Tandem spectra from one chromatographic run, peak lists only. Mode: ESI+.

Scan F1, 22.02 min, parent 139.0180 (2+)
(56.9658 999)  (58.9341 141)  (59.0388 127)  (71.4576 134)  (72.4588 177)
(75.6502 226)  (75.7081 185)  (75.7767 164)  (77.9019 157)  (77.9386 155)
(78.8320 140)  (78.8577 184)  (78.8735 165)  (78.9167 188)  (78.9375 199)
(78.9785 233)  (79.0356 250)  (79.0406 156)  (79.1086 161)  (82.5266 175)
(82.5405 185)  (82.5619 144)  (82.5872 163)  (86.2729 192)  (86.3198 230)
(86.3577 178)  (86.3632 235)  (86.3844 177)  (90.3801 227)  (94.6868 162)
(107.8766 267)  (121.7818 185)  (123.8477 178)  (132.3014 167)  (136.4895 190)
(136.5013 188)

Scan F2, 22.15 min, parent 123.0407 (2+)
(65.1972 47)  (70.5467 60)  (70.6308 55)  (73.4416 60)  (73.4905 46)
(73.6026 54)  (73.8881 56)  (76.6188 59)  (76.6928 69)  (76.7200 55)
(76.7456 74)  (76.7726 69)  (79.9621 64)  (80.0171 60)  (80.0497 112)
(80.0764 65)  (80.1220 65)  (82.0144 113)  (83.7213 81)  (87.4308 53)
(87.5689 52)  (100.0248 999)  (100.7263 56)  (100.8599 62)  (118.0353 263)

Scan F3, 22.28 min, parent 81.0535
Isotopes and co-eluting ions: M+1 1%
(54.0427 13)  (81.0535 999)

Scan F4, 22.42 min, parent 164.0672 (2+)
(82.0145 217)  (100.0249 999)  (118.0353 398)  (123.0406 106)  (141.0506 35)

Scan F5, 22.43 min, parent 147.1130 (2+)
(58.9356 44)  (59.4993 31)  (64.4163 50)  (69.0706 42)  (70.0658 37)
(70.1344 37)  (70.1958 39)  (76.1826 40)  (76.3601 41)  (77.9423 62)
(84.0815 199)  (86.0971 999)  (86.3645 50)  (96.2228 43)  (107.8777 54)
(130.0864 91)  (132.0920 55)  (147.1134 43)  (152.7671 37)  (154.0658 60)
(159.0645 47)

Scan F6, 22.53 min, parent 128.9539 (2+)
(61.9749 31)  (62.9827 212)  (64.4158 22)  (70.4445 22)  (70.4899 35)
(70.5602 25)  (70.6294 22)  (70.6549 24)  (73.4330 23)  (73.4514 31)
(73.4565 44)  (73.5789 24)  (73.5909 24)  (73.6054 26)  (73.6322 22)
(76.5641 25)  (76.6098 23)  (76.6147 37)  (76.6677 23)  (76.7732 36)
(77.9430 28)  (79.9537 28)  (79.9813 26)  (80.0091 31)  (80.0374 27)
(80.0612 35)  (80.1756 24)  (83.6601 27)  (86.3657 23)  (87.3786 22)
(87.6372 27)  (91.7284 27)  (95.9301 23)  (100.7853 25)  (128.9538 999)
(138.5695 38)

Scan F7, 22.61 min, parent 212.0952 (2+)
(58.0660 48)  (59.0501 10)  (72.0816 41)  (88.0764 12)  (90.0919 27)
(123.0115 34)  (168.0691 11)  (212.0953 999)

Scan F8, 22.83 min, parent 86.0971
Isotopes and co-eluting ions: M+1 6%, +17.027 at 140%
(69.0707 59)  (86.0972 999)

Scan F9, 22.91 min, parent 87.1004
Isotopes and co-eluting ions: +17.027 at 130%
(52.0504 10)  (55.8996 9)  (58.9333 8)  (70.0739 62)  (77.9372 11)
(80.0392 13)  (80.0444 15)  (87.1004 999)

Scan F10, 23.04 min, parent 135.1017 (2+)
(58.9340 174)  (59.0502 562)  (70.4610 141)  (73.0656 999)  (73.4246 150)
(73.4469 147)  (73.4750 177)  (73.4795 134)  (73.6401 132)  (73.7767 121)
(76.7738 156)  (80.1200 165)  (83.5621 152)  (83.6819 145)  (83.7673 133)
(87.6774 154)  (91.7714 135)  (96.2246 185)  (107.8809 156)  (111.8263 140)
(138.5634 163)  (154.5694 159)  (154.5844 162)

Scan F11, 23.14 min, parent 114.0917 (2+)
(55.0551 13)  (60.3713 9)  (67.7826 8)  (69.0708 61)  (70.6032 9)
(70.6183 9)  (73.4614 8)  (73.5452 10)  (73.5499 11)  (73.5664 9)
(76.6221 11)  (76.6456 9)  (76.6549 9)  (76.7114 10)  (76.7157 9)
(77.9393 9)  (79.0550 78)  (80.0096 10)  (80.0714 8)  (80.0909 8)
(80.1187 10)  (83.6018 10)  (83.6881 9)  (83.6947 10)  (86.3607 10)
(87.5550 9)  (91.6558 10)  (96.0812 40)  (96.2245 10)  (97.0655 12)
(100.7532 8)  (105.9365 10)  (107.8727 8)  (114.0917 999)  (121.7814 8)
(132.6142 9)

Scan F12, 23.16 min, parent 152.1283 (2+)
(59.0500 999)  (73.0657 159)  (117.0911 141)  (135.1016 149)

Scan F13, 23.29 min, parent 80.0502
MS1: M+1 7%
(53.0395 15)  (80.0502 999)

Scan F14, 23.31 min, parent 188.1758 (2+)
(72.0451 35)  (72.0815 999)  (100.0762 640)  (117.1026 185)  (171.1493 490)
(188.1758 611)

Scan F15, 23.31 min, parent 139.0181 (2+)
(56.9656 999)  (58.9478 139)  (72.6327 161)  (75.6134 164)  (75.6591 163)
(75.7654 217)  (78.9283 147)  (78.9436 182)  (78.9484 229)  (78.9617 212)
(78.9964 157)  (79.0110 139)  (79.0706 240)  (79.0759 162)  (79.0963 168)
(82.5086 172)  (82.5456 151)  (82.6246 223)  (82.6300 163)  (86.2675 198)
(86.3558 191)  (86.3612 195)  (87.6605 175)  (94.8594 182)  (104.4853 190)
(132.3512 171)

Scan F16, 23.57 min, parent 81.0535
(54.0428 11)  (81.0535 999)

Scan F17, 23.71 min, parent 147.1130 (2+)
(71.7400 30)  (73.4161 33)  (73.4790 33)  (73.5091 32)  (73.6630 33)
(74.0244 40)  (76.7669 35)  (76.8634 37)  (83.7587 36)  (84.0816 75)
(86.0971 999)  (86.3677 49)  (87.6118 38)  (87.6770 34)  (93.3066 33)
(95.9147 41)  (96.0348 35)  (107.8846 54)  (111.9115 32)  (123.6520 32)
(147.1128 68)  (154.6134 43)

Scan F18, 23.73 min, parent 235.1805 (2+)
(58.0661 59)  (86.0971 999)  (235.1810 438)

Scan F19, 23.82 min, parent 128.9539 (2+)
(52.6894 19)  (62.7784 22)  (62.9826 225)  (65.1478 20)  (67.7255 21)
(67.7299 20)  (70.5577 24)  (70.5717 23)  (73.4702 33)  (73.4995 42)
(73.7278 24)  (76.6036 24)  (79.9901 30)  (80.0157 25)  (80.0244 23)
(80.0291 30)  (80.0491 22)  (80.0546 25)  (83.6228 26)  (83.7006 23)
(86.3686 26)  (87.4264 22)  (87.4551 25)  (87.4923 24)  (87.7083 22)
(91.5659 22)  (91.7176 21)  (96.7700 23)  (105.8231 28)  (128.9538 999)
(138.5787 23)  (145.0220 23)

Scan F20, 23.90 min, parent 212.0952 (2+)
(58.0660 51)  (59.0501 10)  (72.0816 42)  (88.0765 16)  (90.0920 30)
(123.0113 31)  (168.0691 9)  (212.0954 999)

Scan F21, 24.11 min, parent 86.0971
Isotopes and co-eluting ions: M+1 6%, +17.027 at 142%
(69.0707 54)  (86.0971 999)

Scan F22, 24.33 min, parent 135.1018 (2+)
(53.4174 145)  (59.0501 622)  (59.6475 155)  (62.6486 165)  (67.9020 182)
(73.0656 999)  (73.5059 194)  (73.5234 155)  (73.5296 204)  (76.6395 185)
(76.6838 231)  (77.7851 171)  (80.0321 170)  (80.0367 187)  (80.0520 261)
(80.0585 175)  (80.1778 175)  (89.0604 191)  (96.0237 201)  (96.2284 181)
(102.5388 170)  (106.0419 164)  (119.2578 152)  (119.2778 130)  (154.6212 209)

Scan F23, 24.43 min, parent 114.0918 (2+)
(55.0551 10)  (58.9350 9)  (65.0858 7)  (69.0707 52)  (70.5708 7)
(72.0815 7)  (73.4722 7)  (73.4776 8)  (73.4938 7)  (73.5071 10)
(73.5211 8)  (73.5410 7)  (76.6340 9)  (76.6576 8)  (76.6661 7)
(76.6862 7)  (77.7555 7)  (79.0551 65)  (79.9990 9)  (80.0240 7)
(80.0390 9)  (80.0548 8)  (80.0765 7)  (83.6388 7)  (86.3624 7)
(87.4355 9)  (87.4641 7)  (87.4808 7)  (87.6261 7)  (91.6136 7)
(95.9592 9)  (95.9922 7)  (96.0811 52)  (97.0652 26)  (105.7941 9)
(114.0918 999)

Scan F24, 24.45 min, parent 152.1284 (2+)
(59.0500 999)  (73.0656 184)  (89.0604 80)  (107.8741 32)  (117.0913 133)
(135.1018 159)

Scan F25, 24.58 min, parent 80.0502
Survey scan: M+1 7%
(53.0395 17)  (80.0502 999)

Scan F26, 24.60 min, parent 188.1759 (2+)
(72.0816 999)  (100.0763 645)  (117.1027 179)  (171.1494 469)  (188.1760 545)

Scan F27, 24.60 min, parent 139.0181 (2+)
(52.1964 101)  (54.1324 166)  (56.9657 999)  (58.9421 137)  (59.0452 113)
(60.0541 110)  (62.6465 110)  (69.5480 133)  (70.7040 160)  (72.5576 147)
(72.5669 138)  (72.6271 128)  (77.9514 160)  (78.9019 115)  (78.9141 156)
(78.9273 157)  (78.9525 114)  (78.9783 170)  (79.0068 240)  (79.0129 168)
(82.5587 143)  (82.6226 116)  (82.6283 116)  (86.2074 149)  (86.2499 199)
(90.4217 163)  (94.6706 136)  (104.4943 131)  (106.6796 127)  (107.8914 202)
(121.8004 151)  (154.2939 142)

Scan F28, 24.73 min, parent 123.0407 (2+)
(51.2428 50)  (53.3684 50)  (54.1286 49)  (58.9376 77)  (65.1013 44)
(65.2015 45)  (70.4762 56)  (70.5048 57)  (70.5272 52)  (70.5690 52)
(73.4687 53)  (73.5063 65)  (73.5378 48)  (73.5423 68)  (73.5589 71)
(73.6093 72)  (73.6144 43)  (73.6855 46)  (76.6649 58)  (76.7499 65)
(77.9444 71)  (80.0654 71)  (80.0725 58)  (80.1536 67)  (80.1914 59)
(82.0144 209)  (86.3652 58)  (91.6402 51)  (92.0403 50)  (100.0249 999)
(100.6188 50)  (105.8084 56)  (107.8815 69)  (111.4136 56)  (118.0351 245)
(142.5491 50)

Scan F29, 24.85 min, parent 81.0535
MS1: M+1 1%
(54.0428 17)  (81.0535 999)

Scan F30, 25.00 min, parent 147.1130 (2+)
(64.4172 36)  (69.0710 53)  (70.5374 39)  (70.5576 43)  (73.5062 40)
(73.5108 34)  (73.5275 61)  (73.5747 36)  (73.5886 33)  (76.6891 69)
(76.7178 42)  (76.7388 36)  (80.0587 60)  (80.0635 42)  (83.5737 36)
(83.6355 43)  (83.6553 40)  (83.6884 36)  (83.7121 46)  (84.0815 62)
(86.0971 999)  (87.5354 37)  (87.5616 36)  (91.5720 36)  (96.0301 38)
(96.0368 36)  (96.2176 34)  (96.2294 37)  (100.7779 47)  (103.1237 39)
(111.4644 34)  (121.7862 38)  (130.0861 40)  (147.1126 59)  (154.6305 42)
(154.6459 54)

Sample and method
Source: Homo sapiens
Instrument: Thermo Q Exactive HF hybrid Orbitrap
Preparation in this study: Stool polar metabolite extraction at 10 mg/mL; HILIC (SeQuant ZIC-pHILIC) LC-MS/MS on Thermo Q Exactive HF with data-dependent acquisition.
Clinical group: not peanut allergic (tolerant)
Material: feces
Sample: chromatography: HILIC; SeQuant ZIC-pHILIC (150 x 2.1 mm,5um); allergic infant: Tolerant 8 yrs
Title: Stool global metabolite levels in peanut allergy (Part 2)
